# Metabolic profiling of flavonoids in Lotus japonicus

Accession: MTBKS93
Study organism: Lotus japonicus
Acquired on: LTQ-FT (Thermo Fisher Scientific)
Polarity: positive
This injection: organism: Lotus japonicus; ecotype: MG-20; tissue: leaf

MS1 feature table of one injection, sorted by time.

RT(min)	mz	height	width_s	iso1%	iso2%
19.93	572.129	2.5e4	22	-	-
19.93	270.600	1.5e4	8	-	-
19.93	309.997	1.4e4	13	-	-
19.93	405.459	8.9e3	29	-	-
19.93	540.690	6.7e3	20	-	-
19.93	563.171	6.2e3	19	-	-
19.96	660.750	9.6e3	6	-	-
19.98	573.138	9.3e3	10	-	-
19.98	677.174	7.7e3	6	-	-
19.98	405.208	7.6e3	172	-	-
19.98	204.319	6.5e3	21	-	-
19.98	667.745	6.4e3	8	99	-
19.98	304.642	6.1e3	33	-	-
19.99	308.000	1.5e4	13	-	-
19.99	309.997	1.3e4	8	-	-
19.99	603.170	1.1e4	9	-	-
19.99	890.367	8.8e3	11	56	-
20.01	593.141	7.2e3	8	-	-
20.06	1118.720	1.3e4	168	-	-
20.07	235.180	1.5e4	18	18	-
20.07	355.150	9.6e3	8	-	-
20.11	308.000	1.4e4	6	-	-
20.12	260.113	1.9e4	12	-	-
20.18	309.998	1.3e4	9	15	-
20.20	308.000	1.2e4	4	-	-
20.23	376.038	2.3e4	37	-	-
20.29	378.035	2.1e4	18	-	-
20.29	309.997	1.3e4	13	-	-
20.45	384.115	1.6e4	11	14	-
20.48	308.000	1.3e4	9	-	-
20.48	260.113	1.2e4	10	-	-
20.50	309.997	1.3e4	6	-	-
20.54	411.197	6.9e3	11	-	-
20.57	249.206	1.7e4	58	15	-
20.61	260.113	1.1e4	9	-	-
20.63	235.180	1.5e4	48	21	-
20.63	308.000	1.4e4	12	-	-
20.63	309.997	1.4e4	21	-	-
20.70	260.113	8.5e3	7	-	-
20.94	249.206	1.4e4	5	-	-
20.94	309.997	1.3e4	14	-	-
20.94	260.113	9.1e3	22	-	-
20.96	378.035	2.2e4	41	-	-
21.02	308.000	1.3e4	49	-	-
21.04	249.206	1.5e4	15	-	-
21.07	376.038	2.1e4	31	-	-
21.09	746.234	1.5e4	19	31	-
21.18	309.997	1.2e4	7	-	-
21.22	260.113	6.1e3	8	14	-
21.26	541.152	8.6e3	9	23	-
21.29	309.997	1.3e4	11	-	-
21.35	271.188	1.9e4	100	14	-
21.35	380.032	7.7e3	154	17	-
21.39	249.206	1.5e4	13	-	-
21.41	596.140	6.8e3	13	-	-
21.50	506.186	9.9e3	9	21	-
21.56	249.206	1.5e4	20	15	-
21.59	304.640	7.1e3	40	-	-
21.63	260.113	6.4e3	14	-	-
21.68	309.997	1.4e4	38	-	-
21.70	235.180	1.6e4	37	-	-
21.72	376.038	2.5e4	40	-	-
21.87	249.206	1.6e4	5	-	-
21.98	376.038	2.4e4	33	19	96
22.12	309.997	1.3e4	5	-	-
22.17	249.206	1.7e4	23	-	-
22.21	271.188	1.9e4	48	-	-
22.21	843.372	7.2e3	13	35	-
22.27	235.180	1.6e4	34	16	-
22.27	757.218	1.3e4	8	34	-
22.32	304.640	7.3e3	34	-	-
22.34	235.180	1.5e4	15	19	-
22.34	249.206	1.5e4	5	-	-
22.51	562.341	6.5e3	181	-	-
22.57	235.180	1.6e4	19	-	-
22.62	249.206	1.6e4	35	-	-
22.64	378.035	2.5e4	24	-	-
22.64	818.981	2.3e4	7	30	37
22.64	812.989	1.5e4	7	27	-
22.65	376.038	2.6e4	28	-	-
22.65	309.997	1.6e4	46	-	-
22.67	607.202	2.1e4	9	-	-
22.67	779.200	1.2e4	8	43	-
22.69	411.656	1.1e4	8	-	-
22.69	411.074	6.2e3	7	-	-
22.70	494.145	9.1e3	21	-	-
22.70	535.531	8.2e3	5	-	-
22.72	523.239	1.3e4	4	-	-
22.72	551.712	1.2e4	17	-	-
22.72	304.640	1.1e4	53	42	-
22.72	419.642	9.1e3	6	-	-
22.72	405.208	8.1e3	79	-	-
22.72	597.173	7.0e3	21	-	-
22.74	534.736	1.2e4	18	-	-
22.74	271.362	1.1e4	9	-	-
22.74	675.189	8.5e3	25	-	-
22.74	568.217	8.1e3	19	-	-
22.75	280.158	1.0e4	3	-	-
22.75	412.665	8.4e3	13	-	-
22.75	272.614	7.3e3	17	-	-
